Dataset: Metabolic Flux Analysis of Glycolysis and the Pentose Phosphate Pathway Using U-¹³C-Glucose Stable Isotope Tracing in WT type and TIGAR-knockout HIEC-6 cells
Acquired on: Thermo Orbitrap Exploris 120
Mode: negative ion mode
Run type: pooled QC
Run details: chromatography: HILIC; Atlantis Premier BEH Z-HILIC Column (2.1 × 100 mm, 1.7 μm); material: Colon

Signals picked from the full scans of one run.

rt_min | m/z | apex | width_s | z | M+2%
1.37 | 118.9327 | 5.1e4 | 6 | - | -
1.37 | 94.9950 | 2.9e4 | 4 | - | -
1.38 | 119.0170 | 1.0e5 | 8 | - | -
1.38 | 111.0200 | 7.0e4 | 5 | - | -
1.38 | 145.0870 | 6.9e4 | 5 | 1 | -
1.38 | 120.0666 | 3.5e4 | 6 | - | -
1.39 | 141.9238 | 1.3e5 | 6 | - | -
1.40 | 143.1077 | 8.8e4 | 8 | - | -
1.40 | 148.0615 | 5.1e4 | 12 | - | -
1.40 | 103.0175 | 2.1e4 | 2 | - | -
1.40 | 92.0254 | 7.6e4 | 8 | 1 | 11
1.40 | 98.0248 | 5.0e4 | 6 | - | -
1.40 | 110.9580 | 1.9e4 | 3 | - | -
1.41 | 126.9050 | 1.2e5 | 9 | - | -
1.41 | 89.0244 | 1.0e5 | 2 | - | -
1.41 | 114.9493 | 8.5e4 | 10 | - | -
1.41 | 83.0251 | 7.1e4 | 3 | - | -
1.42 | 87.0451 | 2.0e5 | 3 | 1 | -
1.42 | 143.0713 | 1.7e5 | 6 | 1 | -
1.42 | 98.9490 | 7.4e4 | 2 | - | -
1.42 | 129.0557 | 6.9e4 | 14 | - | -
1.42 | 120.0666 | 3.5e4 | 3 | - | -
1.42 | 126.0309 | 3.2e4 | 7 | - | -
1.43 | 109.0156 | 8.7e4 | 5 | 1 | -
1.43 | 112.0153 | 8.2e4 | 4 | - | -
1.43 | 94.9806 | 5.9e4 | 4 | - | -
1.43 | 108.0316 | 5.4e4 | 8 | - | -
1.44 | 118.9269 | 2.0e5 | 4 | - | -
1.44 | 96.0203 | 1.8e5 | 5 | - | -
1.44 | 118.9327 | 5.4e4 | 4 | - | -
1.44 | 116.0718 | 4.7e4 | 6 | 1 | -
1.44 | 115.9208 | 3.7e4 | 15 | - | -
1.44 | 143.9156 | 1.9e4 | 26 | - | -
1.45 | 135.0424 | 1.9e5 | 15 | - | -
1.45 | 112.9856 | 1.5e5 | 23 | - | -
1.45 | 109.0156 | 9.5e4 | 5 | 1 | -
1.45 | 83.0251 | 6.7e4 | 2 | 1 | -
1.45 | 134.0109 | 6.2e4 | 40 | - | -
1.45 | 80.9168 | 6.0e4 | 4 | - | -
1.45 | 123.9020 | 5.8e4 | 13 | - | -
1.45 | 115.9446 | 3.5e4 | 3 | 1 | -
1.46 | 80.0016 | 1.6e5 | 9 | - | -
1.46 | 99.9258 | 1.4e5 | 14 | - | -
1.46 | 118.0159 | 1.2e5 | 4 | - | -
1.46 | 144.0316 | 9.0e4 | 12 | - | -
1.46 | 112.9993 | 5.4e4 | 9 | - | -
1.46 | 74.0247 | 4.1e4 | 15 | - | -
1.46 | 85.0043 | 2.4e5 | 4 | - | -
1.46 | 110.9757 | 1.0e5 | 1 | - | -
1.46 | 112.9225 | 5.4e4 | 15 | - | -
1.46 | 107.0237 | 3.8e4 | 44 | - | -
1.47 | 131.0714 | 2.5e5 | 4 | 1 | -
1.47 | 101.0608 | 2.5e5 | 3 | - | -
1.47 | 141.9238 | 1.2e5 | 3 | - | -
1.47 | 104.0128 | 9.0e4 | 8 | - | -
1.47 | 78.9189 | 5.6e4 | 12 | - | -
1.47 | 79.0176 | 5.0e4 | 10 | - | -
1.47 | 85.0295 | 4.6e4 | 12 | - | -
1.47 | 90.0097 | 4.3e4 | 18 | 1 | -
1.48 | 110.9758 | 2.0e5 | 3 | - | -
1.48 | 84.9906 | 1.5e5 | 2 | - | -
1.48 | 134.0472 | 1.5e5 | 13 | - | -
1.48 | 89.0244 | 1.1e5 | 3 | - | -
1.48 | 83.0251 | 9.5e4 | 3 | 1 | -
1.48 | 112.0153 | 7.9e4 | 2 | - | -
1.48 | 136.0265 | 7.2e4 | 39 | - | -
1.48 | 98.0248 | 5.2e4 | 7 | - | -
1.49 | 119.0170 | 9.7e4 | 4 | - | -
1.49 | 119.9470 | 6.8e4 | 4 | - | -
1.49 | 85.9996 | 3.8e4 | 67 | - | -
1.49 | 99.0452 | 2.0e4 | 4 | - | -
1.50 | 83.0251 | 8.8e4 | 2 | - | -
1.50 | 118.9327 | 4.8e4 | 5 | - | -
1.50 | 116.0718 | 4.6e4 | 4 | - | -
1.51 | 118.0159 | 1.1e5 | 5 | - | -
1.51 | 123.9020 | 5.6e4 | 7 | - | -
1.51 | 71.0138 | 4.5e4 | 5 | - | -
1.51 | 96.0091 | 3.2e4 | 37 | - | -
1.52 | 80.9168 | 5.4e4 | 5 | - | -
1.52 | 118.9269 | 1.6e5 | 5 | - | -
1.52 | 84.9906 | 1.3e5 | 7 | - | -
1.52 | 87.0451 | 9.4e4 | 5 | - | -
1.52 | 112.0153 | 7.6e4 | 7 | - | -
1.53 | 85.0043 | 2.4e5 | 4 | - | -
1.53 | 99.9258 | 1.3e5 | 3 | - | -
1.53 | 128.0353 | 7.3e4 | 3 | - | -
1.53 | 112.9993 | 4.9e4 | 5 | - | -
1.53 | 126.0309 | 3.5e4 | 8 | - | -
1.54 | 109.0156 | 8.4e4 | 19 | - | -
1.54 | 122.0348 | 2.5e4 | 6 | - | -
1.55 | 116.0718 | 5.1e4 | 3 | - | -
1.55 | 108.0316 | 5.0e4 | 7 | - | -
1.55 | 126.9050 | 4.5e4 | 2 | - | -
1.55 | 74.0247 | 4.3e4 | 3 | - | -
1.55 | 112.0517 | 2.5e5 | 4 | - | -
1.55 | 135.8948 | 1.7e5 | 2 | - | -
1.55 | 141.9238 | 1.2e5 | 6 | - | -
1.55 | 114.9493 | 8.0e4 | 2 | - | -
1.55 | 128.0353 | 7.7e4 | 6 | - | -
1.55 | 112.9993 | 4.7e4 | 7 | - | -
1.55 | 117.0557 | 4.6e4 | 2 | 1 | -
1.56 | 115.0037 | 6.6e4 | 2 | 1 | -
1.56 | 114.0019 | 3.5e4 | 3 | - | -
1.56 | 157.9916 | 2.4e4 | 3 | - | -
1.57 | 131.0714 | 7.2e4 | 9 | - | -
1.57 | 144.8663 | 4.1e4 | 7 | - | -
1.58 | 71.0138 | 9.6e4 | 3 | 1 | -
1.58 | 111.0088 | 3.6e4 | 5 | - | -
1.58 | 143.9914 | 2.2e4 | 40 | - | -
1.59 | 96.0203 | 1.3e5 | 5 | - | -
1.59 | 104.0128 | 5.4e4 | 2 | - | -
1.59 | 88.0404 | 5.0e4 | 3 | - | -
1.59 | 116.0717 | 4.5e4 | 4 | - | -
1.60 | 106.9185 | 1.6e5 | 3 | - | -
1.60 | 115.9207 | 6.8e4 | 4 | - | -
1.60 | 112.0154 | 5.1e4 | 2 | - | -
1.62 | 144.0315 | 6.5e4 | 3 | - | -
1.63 | 134.0108 | 3.8e4 | 4 | - | -
1.63 | 136.8917 | 2.3e5 | 1 | - | -
1.63 | 144.8663 | 5.6e4 | 2 | - | -
1.63 | 119.9469 | 3.1e4 | 1 | - | -
1.64 | 123.9021 | 4.9e4 | 5 | - | -
1.64 | 114.9493 | 4.5e4 | 2 | - | -
1.64 | 146.8634 | 3.5e4 | 2 | - | -
1.65 | 135.8947 | 1.5e5 | 2 | 1 | 34
1.65 | 132.9002 | 7.1e4 | 16 | - | -
1.65 | 111.0200 | 5.7e4 | 2 | - | -
1.65 | 78.9188 | 3.5e4 | 1 | - | -
1.65 | 153.0669 | 3.2e4 | 4 | - | -
1.66 | 101.0608 | 2.3e5 | 2 | - | -
1.66 | 129.0557 | 1.6e5 | 2 | - | -
1.66 | 158.0822 | 8.4e4 | 6 | 1 | -
1.66 | 104.0128 | 7.1e4 | 4 | - | -
1.66 | 98.9490 | 6.9e4 | 5 | - | -
1.66 | 74.0247 | 4.2e4 | 9 | - | -
1.67 | 135.8948 | 1.6e5 | 8 | 1 | 32
1.67 | 141.9238 | 1.1e5 | 4 | - | -
1.67 | 84.9906 | 1.1e5 | 4 | - | -
1.67 | 116.0717 | 4.8e4 | 3 | - | -
1.67 | 145.0506 | 3.7e4 | 3 | - | -
1.67 | 112.0156 | 5.8e4 | 4 | - | -
1.67 | 80.9168 | 4.7e4 | 2 | - | -
1.67 | 98.0248 | 4.2e4 | 6 | - | -
1.68 | 114.9341 | 2.3e5 | 21 | - | -
1.68 | 99.9258 | 1.1e5 | 4 | - | -
1.68 | 94.9250 | 1.9e4 | 16 | - | -
1.69 | 121.0156 | 1.3e5 | 8 | - | -
1.69 | 128.0353 | 8.0e4 | 5 | - | -
1.69 | 104.0128 | 7.5e4 | 8 | - | -
1.69 | 134.0108 | 4.8e4 | 4 | - | -
1.69 | 92.0254 | 3.9e4 | 5 | - | -
1.69 | 100.9461 | 2.4e4 | 83 | - | -
1.70 | 135.0424 | 1.5e5 | 7 | - | -
1.70 | 126.9050 | 4.7e4 | 6 | - | -
1.70 | 108.0316 | 4.4e4 | 19 | - | -
1.70 | 90.0097 | 3.3e4 | 19 | - | -
1.70 | 122.0347 | 2.3e4 | 7 | - | -
1.70 | 79.9396 | 2.0e4 | 7 | - | -
1.71 | 129.0557 | 2.3e5 | 4 | 1 | -
1.71 | 118.0159 | 1.0e5 | 15 | - | -
1.71 | 99.0087 | 7.1e4 | 5 | - | -
1.71 | 119.9470 | 6.6e4 | 5 | - | -
1.71 | 80.9168 | 5.7e4 | 4 | - | -
1.71 | 140.9686 | 2.6e4 | 3 | - | -
1.71 | 99.9258 | 1.1e5 | 2 | - | -
1.71 | 98.9491 | 7.3e4 | 2 | - | -
1.71 | 83.0251 | 7.3e4 | 6 | - | -
1.71 | 144.0316 | 7.2e4 | 8 | - | -
1.71 | 94.9806 | 5.1e4 | 5 | - | -
1.71 | 116.9229 | 3.4e4 | 7 | - | -
1.72 | 78.9189 | 5.0e4 | 5 | - | -
1.73 | 112.0153 | 6.9e4 | 3 | - | -
1.73 | 112.9993 | 4.5e4 | 8 | - | -
1.74 | 84.9906 | 1.2e5 | 3 | - | -
1.74 | 143.1077 | 6.8e4 | 4 | - | -
1.74 | 134.0108 | 4.5e4 | 7 | - | -
1.74 | 126.0309 | 3.4e4 | 5 | - | -
1.74 | 120.0348 | 2.1e4 | 2 | - | -
1.75 | 94.9806 | 4.6e4 | 4 | - | -
1.75 | 92.0258 | 3.2e4 | 4 | - | -
1.75 | 92.9280 | 2.7e4 | 28 | - | -
1.75 | 80.9168 | 5.7e4 | 4 | - | -
1.75 | 119.9470 | 5.6e4 | 4 | - | -
1.75 | 123.9022 | 5.3e4 | 3 | - | -
1.76 | 128.0353 | 8.5e4 | 5 | - | -
1.77 | 88.0404 | 5.7e4 | 9 | - | -
1.78 | 156.9635 | 5.8e4 | 3 | - | -
1.78 | 116.9724 | 2.8e4 | 28 | - | -
1.78 | 116.9240 | 2.3e4 | 6 | - | -
1.78 | 121.0156 | 1.2e5 | 7 | - | -
1.78 | 84.9906 | 1.1e5 | 5 | - | -
1.78 | 118.9327 | 3.1e4 | 2 | - | -
1.79 | 111.0200 | 6.7e4 | 4 | - | -
1.79 | 144.1030 | 3.1e4 | 2 | - | -
1.79 | 128.0102 | 2.4e4 | 3 | - | -
1.80 | 112.0153 | 6.7e4 | 5 | - | -
1.80 | 147.0662 | 2.0e4 | 8 | - | -
1.81 | 116.9350 | 2.3e4 | 3 | - | -
1.82 | 134.0472 | 1.5e5 | 14 | - | -
1.82 | 119.9470 | 5.4e4 | 2 | - | -
